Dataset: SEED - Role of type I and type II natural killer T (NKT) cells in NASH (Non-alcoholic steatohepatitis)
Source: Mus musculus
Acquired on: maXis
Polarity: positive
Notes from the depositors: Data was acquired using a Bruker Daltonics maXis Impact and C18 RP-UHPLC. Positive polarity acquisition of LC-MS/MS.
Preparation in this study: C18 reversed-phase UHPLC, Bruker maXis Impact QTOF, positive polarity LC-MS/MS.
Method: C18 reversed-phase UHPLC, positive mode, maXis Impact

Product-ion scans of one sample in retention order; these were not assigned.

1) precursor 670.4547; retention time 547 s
|MZ|Int.|
|---|---|
|670.4583|100|
|175.1340|4|

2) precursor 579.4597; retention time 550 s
|MZ|Int.|
|---|---|
|579.4600|100|
|307.2257|18|
|295.2222|12|
|308.2291|7|
|95.0855|5|
|296.2298|4|
|87.0451|3|
|577.3857|3|
|576.4205|3|
|121.1025|3|
|577.4788|3|
|283.2587|2|

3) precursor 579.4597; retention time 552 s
|MZ|Int.|
|---|---|
|579.4596|100|
|307.2241|16|
|295.2221|9|
|576.4174|7|
|279.2318|6|
|577.4182|6|
|253.2123|5|
|217.1898|5|
|235.2090|4|
|577.2863|4|
|117.0719|4|
|139.1101|4|
|261.2266|4|
|576.3832|4|

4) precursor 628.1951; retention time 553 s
|MZ|Int.|
|---|---|
|355.0698|100|
|223.0634|62|
|299.0615|56|
|356.0702|38|
|285.0091|38|
|225.0428|26|
|359.0284|24|
|371.1015|22|
|357.0687|19|
|281.0503|16|
|300.0620|12|
|266.9985|12|
|224.0638|11|
|73.0489|11|
|286.0103|10|
|429.0883|8|
|167.0551|8|
|341.0178|8|
|360.0285|8|
|297.0821|7|
|372.1017|7|
|301.0591|7|

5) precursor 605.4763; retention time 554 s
|MZ|Int.|
|---|---|
|605.4764|100|
|307.2249|17|
|321.2400|10|
|308.2286|5|
|603.4083|3|
|322.2415|2|
|547.2740|2|
|548.2679|1|
|87.0447|1|

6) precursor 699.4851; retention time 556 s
|MZ|Int.|
|---|---|
|699.4796|100|
|447.2917|17|
|117.0915|14|
|467.3087|12|
|438.2878|12|
|563.3752|11|
|505.3312|11|
|389.2506|9|
|157.1215|8|
|175.1340|7|
|679.4543|7|
|233.1737|7|
|409.2668|6|
|87.0448|6|
|215.1465|6|
|351.2219|6|
|380.2511|6|
|496.3288|6|
|186.1239|5|
|467.8035|5|
|583.8977|5|
|255.1545|5|

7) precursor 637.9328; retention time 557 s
|MZ|Int.|
|---|---|
|87.0450|100|
|617.4036|84|
|635.1422|56|
|203.1261|40|
|635.4086|30|
|617.9015|30|
|618.4138|24|
|636.1501|21|
|636.4111|21|

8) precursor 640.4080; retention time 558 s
|MZ|Int.|
|---|---|
|640.4107|100|
|87.0449|11|
|637.4639|5|
|617.9184|4|
|638.4415|3|
|203.1275|3|
|475.2856|3|
|361.2342|2|

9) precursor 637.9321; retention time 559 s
|MZ|Int.|
|---|---|
|87.0444|100|
|617.4129|71|
|618.4089|33|
|635.1395|32|
|636.1505|31|
|309.2772|28|
|475.2936|26|

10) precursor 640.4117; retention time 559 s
|MZ|Int.|
|---|---|
|640.4104|100|
|87.0443|18|
|617.9056|6|
|617.4031|4|
|637.4060|3|
|203.1272|3|

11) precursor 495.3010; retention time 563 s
|MZ|Int.|
|---|---|
|495.3013|100|
|493.2212|2|

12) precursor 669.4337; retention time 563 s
|MZ|Int.|
|---|---|
|669.4321|100|
|646.9335|5|
|361.2372|5|
|646.4249|4|
|87.0444|4|
|203.1273|3|
|667.4418|2|
|591.3784|2|

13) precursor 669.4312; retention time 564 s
|MZ|Int.|
|---|---|
|669.4334|100|
|87.0447|15|
|646.4302|4|
|284.8141|3|
|646.9384|3|
|667.4547|2|
|417.2406|2|
|647.4199|2|
|261.1615|2|

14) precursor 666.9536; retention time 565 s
|MZ|Int.|
|---|---|
|87.0458|100|
|663.4276|77|
|646.4277|60|
|664.4340|41|
|646.9323|33|

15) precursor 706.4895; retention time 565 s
|MZ|Int.|
|---|---|
|706.4866|100|
|505.3343|10|
|389.2511|9|
|447.2902|9|
|409.2643|8|
|496.3400|7|
|679.4565|7|
|438.2847|6|
|117.0909|5|
|621.4214|5|
|467.3071|5|
|554.3770|5|
|157.1241|4|
|703.5017|4|
|525.3553|4|
|380.2440|4|
|175.1328|4|
|87.0466|4|
|563.3720|4|
|99.0790|3|
|380.7438|3|
|409.7636|3|

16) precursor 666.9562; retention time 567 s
|MZ|Int.|
|---|---|
|87.0459|100|
|646.4241|93|
|203.1239|69|
|647.4483|60|
|663.4267|60|

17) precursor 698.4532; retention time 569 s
|MZ|Int.|
|---|---|
|698.4512|100|
|355.0688|18|
|223.0624|13|
|299.0611|12|
|87.0453|11|
|359.0275|9|
|371.0995|7|
|285.0082|6|
|675.4514|5|
|675.9523|5|
|225.0432|4|
|203.1283|4|
|73.0481|4|
|281.0504|4|
|429.0902|4|
|149.0463|3|
|380.2472|3|
|467.3142|3|
|447.2953|3|
|356.0691|2|
|297.0805|2|
|341.0152|2|

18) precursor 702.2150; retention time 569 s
|MZ|Int.|
|---|---|
|698.9542|100|
|355.0681|58|
|699.4589|53|
|698.4499|30|
|223.0637|29|
|299.0612|26|
|359.0298|23|
|699.9636|19|
|356.0699|19|
|371.1024|17|
|429.0925|15|
|225.0430|13|
|285.0071|11|
|360.0259|11|
|281.0516|9|
|266.9974|9|
|357.0693|9|
|409.2673|8|
|297.0822|8|
|675.9518|7|
|300.0616|7|
|372.1005|7|

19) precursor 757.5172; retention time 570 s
|MZ|Int.|
|---|---|
|757.5223|100|
|175.1348|4|
|117.0928|3|
|706.4776|3|
|447.2902|2|
|389.2586|2|

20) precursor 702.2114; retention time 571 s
|MZ|Int.|
|---|---|
|698.9551|100|
|699.4579|50|
|355.0700|48|
|698.4537|31|
|699.9590|30|
|299.0618|28|
|223.0624|23|
|356.0689|18|
|285.0098|15|
|359.0288|15|
|357.0683|11|
|429.0916|10|
|371.1009|10|
|360.0292|9|
|281.0501|9|
|225.0400|8|
|700.4567|8|
|224.0624|6|
|676.4511|6|
|341.0214|6|
|361.0262|5|
|467.3101|5|

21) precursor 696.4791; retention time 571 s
|MZ|Int.|
|---|---|
|87.0458|100|
|447.2944|37|
|409.2684|34|
|675.9529|31|
|117.0912|27|
|675.4431|27|
|693.4578|25|
|203.1303|21|
|505.3399|20|
|261.1768|19|
|554.3754|19|

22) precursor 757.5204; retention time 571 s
|MZ|Int.|
|---|---|
|757.5222|100|
|117.0933|7|
|175.1336|5|
|755.1831|3|
|447.2826|3|

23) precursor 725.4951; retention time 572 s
|MZ|Int.|
|---|---|
|725.4984|100|
|87.0470|13|
|117.0914|11|
|467.3082|10|
|203.1310|9|
|438.2958|8|
|409.2602|8|
|496.8354|7|
|389.2540|6|
|447.2985|6|
|525.8546|6|
|467.8180|6|
|622.4221|6|
|506.3504|6|
|679.4559|5|
|496.3339|5|

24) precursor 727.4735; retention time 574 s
|MZ|Int.|
|---|---|
|727.4738|100|
|725.8333|60|
|725.4992|58|
|725.1529|16|
|724.8169|11|
|87.0439|8|
|704.4742|5|
|447.2923|3|
|496.3334|3|
|554.3737|3|
|203.1266|3|
|81.0315|3|
|409.2666|3|
|725.2485|3|
|117.0910|2|
|475.2892|2|
|175.1364|2|
|525.3483|2|
|145.0866|2|
|186.1256|2|
|679.4680|2|
|351.2285|2|

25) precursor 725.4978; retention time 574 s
|MZ|Int.|
|---|---|
|725.4977|100|
|87.0461|17|
|496.3349|11|
|704.9662|10|
|438.2873|8|
|203.1277|8|
|704.4701|7|
|467.3129|7|
|621.4136|7|
|380.2478|7|
|525.3493|7|
|563.3834|7|
|409.2645|7|
|117.0887|7|
|554.3738|6|
|447.2882|5|
|313.2019|5|
|706.4846|5|
|186.1246|5|
|505.3319|5|
|679.4701|5|
|389.2594|5|

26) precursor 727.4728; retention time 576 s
|MZ|Int.|
|---|---|
|727.4724|100|
|725.8336|48|
|725.4959|46|
|87.0456|12|
|725.1531|8|
|724.8149|7|
|704.4713|6|
|203.1269|3|
|704.9717|3|
|438.7910|2|
|467.3065|2|
|438.2957|2|
|261.1703|2|
|505.3376|2|
|200.1208|2|
|447.2961|2|
|554.8666|2|
|409.2719|2|
|117.0921|1|
|725.7441|1|
|341.2012|1|
|621.4194|1|

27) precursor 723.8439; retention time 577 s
|MZ|Int.|
|---|---|
|87.0449|100|
|117.0910|42|
|704.4756|28|
|505.3413|25|
|389.2544|22|
|203.1268|22|
|621.4183|22|
|409.2711|21|
|525.3594|19|
|380.2525|18|
|351.2280|16|
|261.1706|16|
|679.4658|15|
|496.8367|14|
|447.2882|14|
|229.1440|14|
|612.4186|13|
|186.1253|13|
|99.0812|13|
|115.0763|13|
|704.9727|13|
|467.8056|13|

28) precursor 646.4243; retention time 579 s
|MZ|Int.|
|---|---|
|646.4299|100|
|157.1238|8|
|625.3970|7|
|623.4379|7|

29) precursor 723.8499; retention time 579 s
|MZ|Int.|
|---|---|
|117.0916|100|
|467.3063|86|
|409.2654|85|
|389.2493|75|
|438.2867|74|
|87.0439|74|
|186.1238|70|
|496.3310|69|
|505.3357|60|
|447.2921|52|
|563.3898|46|
|621.4233|46|
|679.4622|45|
|233.1751|44|
|203.1277|43|
|554.3737|43|
|721.4726|43|
|175.1339|42|
|525.3586|41|
|680.4628|40|
|583.8885|39|
|145.0861|36|

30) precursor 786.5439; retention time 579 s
|MZ|Int.|
|---|---|
|786.5395|100|
|783.8759|23|
|783.5468|23|
|784.2077|12|
|784.5441|10|
|117.0911|8|
|563.3773|4|
|175.1279|4|

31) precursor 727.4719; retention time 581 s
|MZ|Int.|
|---|---|
|725.8328|100|
|725.4982|82|
|727.4761|34|
|725.1547|10|
|724.8187|5|
|438.2885|4|
|467.3052|3|
|704.9858|3|
|380.2430|3|
|447.2941|2|
|563.3799|2|
|679.4700|2|

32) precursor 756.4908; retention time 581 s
|MZ|Int.|
|---|---|
|756.4948|100|
|87.0461|12|
|203.1291|3|
|200.1200|3|
|417.2444|3|
|733.4977|3|
|727.4687|2|
|359.2022|2|
|145.0840|2|
|319.2056|2|

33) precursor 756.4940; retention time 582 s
|MZ|Int.|
|---|---|
|756.4957|100|
|87.0447|10|
|733.4879|5|
|203.1264|4|
|734.0100|2|
|229.1398|1|

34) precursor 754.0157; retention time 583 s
|MZ|Int.|
|---|---|
|87.0454|100|
|200.1211|33|
|733.9914|33|
|733.4893|21|
|203.1277|20|
|261.1695|16|
|145.0865|16|

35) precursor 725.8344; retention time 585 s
|MZ|Int.|
|---|---|
|725.8345|100|
|438.2862|6|
|447.2931|6|
|679.4627|6|
|380.2475|5|
|496.3355|5|
|87.0457|5|
|117.0901|4|
|467.3115|4|
|563.3733|4|
|409.2683|4|
|505.3367|4|
|467.8142|4|
|525.3525|4|
|554.3719|4|
|380.7491|3|
|313.1993|3|
|438.7900|3|
|351.2273|3|
|621.4223|2|
|371.2402|2|
|175.1313|2|

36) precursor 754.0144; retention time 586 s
|MZ|Int.|
|---|---|
|87.0452|100|
|175.1332|55|
|751.5066|46|
|733.4911|41|
|203.1285|33|

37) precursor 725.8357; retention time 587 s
|MZ|Int.|
|---|---|
|725.8351|100|
|467.3108|7|
|380.2463|6|
|438.2902|6|
|409.2695|6|
|679.4616|5|
|496.3317|5|
|389.2501|5|
|447.2953|4|
|438.7915|4|
|505.3359|4|
|621.4183|4|
|525.3540|4|
|563.3768|3|
|186.1242|3|
|429.2832|3|
|117.0915|3|
|554.3698|3|
|496.8359|2|
|380.7481|2|
|448.2952|2|
|175.1327|2|

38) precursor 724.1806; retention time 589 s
|MZ|Int.|
|---|---|
|447.2993|100|
|467.3081|100|
|380.2461|89|
|467.8139|87|
|621.4221|82|
|438.2902|78|
|505.3332|78|
|679.4698|76|
|409.2675|75|
|389.2517|66|
|563.3833|61|
|496.3334|60|
|496.8326|55|
|525.3548|52|
|313.1993|51|
|525.8651|48|
|371.2426|42|
|351.2278|40|
|157.1026|39|
|622.4199|36|
|554.3860|36|
|680.4716|34|

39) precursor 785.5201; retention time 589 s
|MZ|Int.|
|---|---|
|785.5182|100|
|87.0448|11|
|783.5419|11|
|783.8733|10|
|782.1907|5|
|783.1933|5|
|203.1267|3|
|261.1712|3|
|417.2492|3|
|725.8305|3|
|763.5257|3|
|226.9480|2|
|726.1721|2|
|158.9707|2|

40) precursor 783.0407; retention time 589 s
|MZ|Int.|
|---|---|
|87.0442|100|
|725.4990|71|
|781.1877|59|
|725.8300|52|
|203.1275|43|
|762.5042|29|
|225.0588|27|
|726.1716|25|
|358.0699|25|
|496.3390|23|
|200.1222|21|
|117.0919|21|
|763.0169|19|
|355.0713|19|
|226.9532|17|
|357.0715|17|
|301.0647|17|
|359.0648|15|

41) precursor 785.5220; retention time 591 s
|MZ|Int.|
|---|---|
|785.5165|100|
|783.5421|10|
|87.0452|9|
|783.8792|7|
|783.1909|3|
|725.8319|3|
|203.1264|2|
|762.5280|2|
|117.0930|2|
|145.0884|2|
|726.1702|2|
|417.2481|2|
|200.1209|2|
|763.5033|2|
|763.0233|1|
|783.0331|1|
|782.1768|1|
|763.5461|1|

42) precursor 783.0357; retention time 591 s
|MZ|Int.|
|---|---|
|87.0453|100|
|725.8337|65|
|203.1250|54|
|725.4990|46|
|726.1652|46|
|781.1965|43|
|261.1695|34|
|475.2914|20|
|783.0379|20|
|117.0928|19|
|726.5010|19|
|157.1198|18|
|357.0674|17|
|762.5158|15|

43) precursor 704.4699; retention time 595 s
|MZ|Int.|
|---|---|
|704.4724|100|
|226.9488|13|
|681.4666|6|
|681.9809|5|
|429.3277|5|

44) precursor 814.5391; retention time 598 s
|MZ|Int.|
|---|---|
|814.5375|100|
|87.0456|12|
|203.1276|5|
|175.1324|2|
|145.0847|2|
|255.1600|2|
|233.1752|2|
|812.5613|2|
|261.1678|2|
|812.0644|2|
|88.0470|2|

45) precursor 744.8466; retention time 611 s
|MZ|Int.|
|---|---|
|744.8454|100|
|496.3286|10|
|409.2624|9|
|467.3124|8|
|447.2909|8|
|525.3527|8|
|679.4665|7|
|87.0452|7|
|117.0894|7|
|175.1381|7|
|438.2897|7|
|389.2526|6|
|233.1761|6|
|725.8426|6|
|525.8473|5|
|505.3346|4|
|725.5021|4|
|471.3361|4|
|496.8303|4|
|563.3756|4|
|216.9239|4|
|554.3820|4|

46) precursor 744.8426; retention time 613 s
|MZ|Int.|
|---|---|
|744.8453|100|
|380.2467|9|
|409.7741|8|
|87.0437|8|
|226.9495|8|
|496.3302|7|
|505.3391|7|
|438.2893|7|
|467.3075|7|
|737.5004|7|
|725.8355|6|
|563.3748|6|
|409.2700|6|
|186.1228|6|
|725.5058|6|
|117.0911|5|
|621.4093|5|
|447.3000|4|
|389.2498|4|
|679.4761|4|
|554.3803|4|
|742.5066|4|

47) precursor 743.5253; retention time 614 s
|MZ|Int.|
|---|---|
|409.2704|100|
|447.2928|99|
|467.3139|94|
|409.7613|85|
|87.0457|80|
|216.9208|79|
|554.3688|79|
|496.8324|69|
|389.2521|68|
|496.3246|68|
|525.3436|62|
|737.5055|60|
|725.5010|59|
|351.2267|57|
|679.4599|57|
|741.4852|56|
|115.0746|55|
|380.2437|54|
|621.4225|54|
|740.2305|53|
|117.0909|52|
|467.8206|52|

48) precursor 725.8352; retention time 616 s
|MZ|Int.|
|---|---|
|725.8318|100|
|226.9527|12|
|438.2806|10|
|467.3025|10|
|216.9218|8|
|496.3318|7|
|563.3765|7|
|87.0439|7|
|117.0914|6|
|554.3732|6|
|679.4504|6|
|409.2655|6|
|157.1054|5|
|389.2551|5|
|467.8120|5|
|380.2468|4|

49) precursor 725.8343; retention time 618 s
|MZ|Int.|
|---|---|
|725.8356|100|
|158.9663|9|
|226.9531|8|
|233.1763|7|
|409.2647|7|
|87.0428|6|
|554.3748|6|
|496.3369|5|
|438.2864|5|
|216.9260|5|
|563.3745|4|

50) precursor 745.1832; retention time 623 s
|MZ|Int.|
|---|---|
|745.1810|100|
|438.2883|12|
|409.2698|8|
|737.5035|7|
|467.3103|7|
|117.0910|7|
|447.2935|6|
|679.4602|5|
|496.3332|5|
|621.4167|5|
|505.3333|5|
|467.8134|5|
|496.8323|4|
|563.3766|4|
|554.3807|4|
|175.1301|4|
|525.3613|4|
|438.7924|3|
|380.2431|3|
|157.1043|3|
|389.2535|3|
|371.2416|3|

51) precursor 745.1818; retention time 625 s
|MZ|Int.|
|---|---|
|745.1812|100|
|467.3049|8|
|496.3326|6|
|409.2687|6|
|380.2440|6|
|438.2929|6|
|117.0901|5|
|679.4625|5|
|563.3773|5|
|525.3543|5|
|389.2509|5|
|467.8154|5|
|737.5027|5|
|447.2946|5|
|438.7900|4|
|505.3356|4|
|496.8328|4|
|525.8562|4|
|409.7693|4|
|554.3728|4|
|175.1313|3|
|186.1214|3|

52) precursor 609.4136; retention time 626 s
|MZ|Int.|
|---|---|
|609.4144|100|
|117.0932|4|
|175.1325|3|
|313.2003|3|
|438.2986|3|
|505.3268|3|
|226.9483|3|
|467.3170|3|

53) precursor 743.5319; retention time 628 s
|MZ|Int.|
|---|---|
|467.3138|100|
|496.3333|93|
|737.5084|91|
|409.2636|82|
|117.0909|81|
|438.2921|74|
|447.2913|71|
|438.7905|68|
|175.1331|60|
|563.3746|59|
|496.8318|58|
|525.3544|57|
|186.1261|56|
|554.8758|51|
|157.1233|50|
|621.4217|47|
|505.3351|46|
|380.2489|45|
|525.8516|44|
|679.4579|43|
|389.2513|42|
|87.0455|41|

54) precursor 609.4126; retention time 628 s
|MZ|Int.|
|---|---|
|609.4147|100|
|158.9662|6|
|447.2883|5|
|351.2255|3|
|563.3760|3|

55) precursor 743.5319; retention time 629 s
|MZ|Int.|
|---|---|
|467.3101|100|
|447.2929|78|
|496.3298|77|
|380.2451|73|
|505.3340|71|
|409.2686|71|
|679.4620|69|
|438.2886|68|
|525.3547|68|
|563.3729|60|
|737.5045|60|
|117.0920|56|
|467.8128|56|
|554.3704|50|
|351.2279|48|
|583.3962|47|
|389.2536|47|
|621.4231|46|
|186.1281|44|
|233.1765|42|
|438.7913|42|
|583.8907|37|

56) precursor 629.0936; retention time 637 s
|MZ|Int.|
|---|---|
|629.0953|100|
|226.9520|10|
|158.9639|10|
|505.3364|6|
|389.2568|6|
|218.9176|5|
|447.2948|5|
|313.2025|4|
|90.9784|4|
|438.2864|4|
|175.0323|3|
|621.4215|3|
|445.2780|3|
|563.3721|3|

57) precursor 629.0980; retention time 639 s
|MZ|Int.|
|---|---|
|629.0957|100|
|226.9520|12|
|158.9642|7|
|447.2946|6|
|621.4233|6|
|175.1323|4|
|163.0000|4|
|438.2886|4|
|505.3307|4|
|117.0906|4|
|218.9217|4|
|90.9771|4|
|448.2947|3|
|186.1260|3|
|313.1985|3|
|487.3290|3|
|467.3139|3|
|380.7467|2|
|389.2595|2|
|409.2680|2|
|625.9467|2|

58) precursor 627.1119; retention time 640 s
|MZ|Int.|
|---|---|
|226.9493|100|
|216.9239|56|
|409.2671|44|
|158.9643|42|
|621.4218|40|
|380.2476|33|
|447.2893|32|
|90.9775|26|
|625.3906|25|
|496.3346|23|
|525.3551|22|
|129.9928|20|
|218.9232|20|
|505.3345|20|
|371.2382|19|
|448.2985|18|
|313.1997|18|
|624.0342|17|

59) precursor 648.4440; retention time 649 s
|MZ|Int.|
|---|---|
|648.4431|100|
|226.9515|16|
|158.9662|13|
|646.4319|11|
|646.9305|9|
|90.9798|8|
|628.7711|8|
|117.0917|6|
|467.3108|6|
|306.8954|5|
|632.0937|4|

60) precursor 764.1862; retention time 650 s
|MZ|Int.|
|---|---|
|764.1909|100|
|226.9514|28|
|744.8435|13|
|158.9631|13|
|745.1824|10|
|380.2467|10|
|745.5272|9|
|525.3567|9|
|438.2922|8|
|389.2505|6|
|737.4963|6|
|409.7669|6|
|467.8080|6|
|505.3365|6|
|496.3287|6|
|371.2468|6|
|380.7492|5|
|467.3143|5|
|563.3750|5|
|175.1347|5|
|216.9226|5|
|762.5190|5|

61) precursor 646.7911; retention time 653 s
|MZ|Int.|
|---|---|
|158.9643|100|
|226.9534|85|
|409.2652|83|
|389.2457|71|
|117.0907|67|
|467.3084|58|
|438.2901|50|
|351.2283|44|
|313.2030|43|
|218.9199|40|
|90.9765|39|
|563.3774|39|
|216.9265|36|
|380.2440|31|
|505.3301|31|
|233.1748|30|

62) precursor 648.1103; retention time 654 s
|MZ|Int.|
|---|---|
|648.1099|100|
|505.3377|5|
|226.9529|5|
|158.9630|5|
|621.4199|5|
|409.2679|5|
|389.2485|4|
|243.9405|4|
|117.0914|4|
|380.2498|4|
|447.2961|3|
|308.9028|3|
|467.3052|3|
|563.3781|3|
|525.3561|3|
|313.2014|3|
|99.0812|3|
|351.2244|2|
|496.3275|2|
|90.9786|2|
|438.7821|2|
|564.3813|2|

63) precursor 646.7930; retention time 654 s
|MZ|Int.|
|---|---|
|447.2928|100|
|621.4182|84|
|389.2487|68|
|563.3793|65|
|175.1303|49|
|505.3368|45|
|226.9486|44|
|467.3089|43|
|371.2410|42|
|158.9655|41|
|438.2821|41|
|117.0916|39|
|409.2624|36|
|331.2091|31|
|351.2303|30|
|622.4191|29|
|157.1051|28|
|526.3695|28|
